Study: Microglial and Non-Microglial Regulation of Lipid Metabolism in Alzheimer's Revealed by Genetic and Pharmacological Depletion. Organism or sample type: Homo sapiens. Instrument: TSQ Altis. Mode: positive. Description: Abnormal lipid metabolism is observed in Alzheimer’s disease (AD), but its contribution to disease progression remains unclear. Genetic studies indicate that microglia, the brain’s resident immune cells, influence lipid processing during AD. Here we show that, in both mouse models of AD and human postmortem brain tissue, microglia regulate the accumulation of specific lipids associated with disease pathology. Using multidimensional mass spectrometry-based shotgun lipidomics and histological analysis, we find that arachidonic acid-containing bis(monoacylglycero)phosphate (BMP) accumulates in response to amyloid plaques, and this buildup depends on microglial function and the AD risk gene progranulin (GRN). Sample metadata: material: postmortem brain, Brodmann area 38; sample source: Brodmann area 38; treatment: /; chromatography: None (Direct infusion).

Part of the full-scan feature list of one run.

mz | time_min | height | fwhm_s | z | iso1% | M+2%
777.0 | 0.08 | 4.2e5 | 8 | - | - | -
588.8 | 0.08 | 3.4e5 | 4 | - | - | -
864.3 | 0.08 | 2.7e5 | 10 | - | - | -
553.1 | 0.10 | 4.4e5 | 10 | - | - | -
885.9 | 0.10 | 2.8e5 | 12 | - | - | -
542.7 | 0.10 | 2.6e5 | 4 | - | - | -
914.5 | 0.12 | 2.9e5 | 9 | - | - | -
628.8 | 0.15 | 3.7e5 | 9 | - | - | -
906.3 | 0.15 | 2.4e5 | 8 | - | - | -
996.2 | 0.17 | 4.3e5 | 6 | - | - | -
912.9 | 0.17 | 3.1e5 | 8 | - | - | -
856.0 | 0.17 | 2.6e5 | 6 | - | - | -
936.4 | 0.17 | 2.3e5 | 7 | - | - | -
978.6 | 0.18 | 3.8e5 | 26 | - | - | -
952.8 | 0.18 | 3.0e5 | 18 | - | - | -
857.7 | 0.18 | 3.0e5 | 6 | - | - | -
973.3 | 0.18 | 2.8e5 | 9 | - | - | -
520.0 | 0.18 | 2.7e5 | 10 | - | - | -
873.0 | 0.18 | 2.5e5 | 10 | - | - | -
935.5 | 0.18 | 2.2e5 | 6 | - | - | -
607.6 | 0.20 | 4.4e5 | 13 | - | - | -
743.1 | 0.20 | 4.3e5 | 9 | - | - | -
728.1 | 0.20 | 4.2e5 | 12 | - | - | -
836.0 | 0.20 | 3.8e5 | 9 | - | - | -
588.4 | 0.20 | 3.7e5 | 11 | - | - | -
624.8 | 0.20 | 3.6e5 | 8 | - | - | -
677.0 | 0.22 | 4.0e5 | 9 | - | - | -
729.8 | 0.22 | 3.8e5 | 9 | - | - | -
944.9 | 0.22 | 2.9e5 | 8 | - | - | -
536.0 | 0.22 | 2.8e5 | 9 | - | - | -
967.6 | 0.22 | 2.7e5 | 7 | - | - | -
986.2 | 0.22 | 2.4e5 | 13 | - | - | -
990.0 | 0.22 | 2.3e5 | 18 | - | - | -
920.6 | 0.23 | 4.2e5 | 38 | - | - | -
857.2 | 0.23 | 3.3e5 | 7 | - | - | -
906.7 | 0.23 | 3.1e5 | 42 | - | - | -
978.0 | 0.23 | 2.8e5 | 24 | - | - | -
927.3 | 0.23 | 2.7e5 | 8 | - | - | -
980.3 | 0.23 | 2.5e5 | 11 | - | - | -
982.7 | 0.23 | 2.5e5 | 12 | - | - | -
992.3 | 0.23 | 2.4e5 | 9 | 1 | 98 | -
700.1 | 0.25 | 4.4e5 | 5 | - | - | -
581.5 | 0.25 | 4.3e5 | 8 | - | - | -
867.8 | 0.25 | 3.8e5 | 9 | - | - | -
900.1 | 0.25 | 3.7e5 | 13 | - | - | -
534.6 | 0.25 | 3.1e5 | 14 | - | - | -
936.8 | 0.25 | 3.1e5 | 8 | - | - | -
534.0 | 0.25 | 2.8e5 | 5 | - | - | -
959.8 | 0.25 | 2.7e5 | 9 | - | - | -
556.7 | 0.25 | 2.5e5 | 7 | - | - | -
903.0 | 0.27 | 4.2e5 | 40 | - | - | -
934.6 | 0.27 | 3.7e5 | 30 | - | - | -
582.8 | 0.27 | 3.5e5 | 8 | - | - | -
898.0 | 0.27 | 3.2e5 | 14 | - | - | -
910.1 | 0.27 | 3.1e5 | 13 | - | - | -
854.9 | 0.27 | 2.9e5 | 13 | - | - | -
940.4 | 0.27 | 2.9e5 | 7 | - | - | -
876.1 | 0.27 | 2.7e5 | 7 | - | - | -
983.6 | 0.27 | 2.5e5 | 8 | - | - | -
516.0 | 0.27 | 2.4e5 | 19 | - | - | -
506.2 | 0.27 | 1.8e5 | 7 | - | - | -
735.9 | 0.28 | 4.3e5 | 7 | - | - | -
586.7 | 0.28 | 3.9e5 | 22 | - | - | -
827.1 | 0.28 | 3.6e5 | 13 | - | - | -
826.2 | 0.28 | 3.6e5 | 8 | - | - | -
952.5 | 0.28 | 2.7e5 | 6 | - | - | -
995.8 | 0.28 | 2.6e5 | 18 | - | - | -
828.0 | 0.30 | 4.1e5 | 13 | - | - | -
902.6 | 0.30 | 3.6e5 | 24 | - | - | -
587.9 | 0.30 | 3.2e5 | 8 | - | - | -
935.0 | 0.30 | 3.1e5 | 15 | - | - | -
881.8 | 0.30 | 3.1e5 | 29 | - | - | -
882.7 | 0.30 | 3.0e5 | 15 | - | - | -
933.7 | 0.30 | 3.0e5 | 21 | - | - | -
954.6 | 0.30 | 2.9e5 | 21 | - | - | -
968.0 | 0.30 | 2.7e5 | 6 | - | - | -
975.4 | 0.30 | 2.7e5 | 13 | - | - | -
847.8 | 0.32 | 4.3e5 | 8 | - | - | -
824.2 | 0.32 | 4.3e5 | 11 | - | - | -
609.7 | 0.32 | 3.7e5 | 5 | - | - | -
897.4 | 0.32 | 3.5e5 | 16 | - | - | -
650.7 | 0.32 | 3.3e5 | 4 | - | - | -
964.3 | 0.32 | 3.0e5 | 20 | - | - | -
969.8 | 0.32 | 2.9e5 | 8 | - | - | -
567.9 | 0.32 | 2.7e5 | 13 | - | - | -
870.0 | 0.32 | 2.6e5 | 13 | - | - | -
615.1 | 0.33 | 3.9e5 | 7 | - | - | -
666.1 | 0.33 | 3.8e5 | 19 | - | - | -
554.0 | 0.33 | 3.4e5 | 8 | - | - | -
918.8 | 0.33 | 3.1e5 | 8 | - | - | -
892.0 | 0.33 | 3.0e5 | 24 | - | - | -
540.1 | 0.35 | 4.0e5 | 45 | - | - | -
859.2 | 0.35 | 3.9e5 | 41 | - | - | -
879.5 | 0.35 | 3.7e5 | 25 | - | - | -
933.5 | 0.35 | 3.2e5 | 29 | - | - | -
987.8 | 0.35 | 2.9e5 | 32 | - | - | -
843.2 | 0.35 | 2.8e5 | 10 | - | - | -
977.1 | 0.35 | 2.6e5 | 12 | - | - | -
950.0 | 0.35 | 2.6e5 | 17 | - | - | -
811.0 | 0.37 | 3.5e5 | 9 | - | - | -
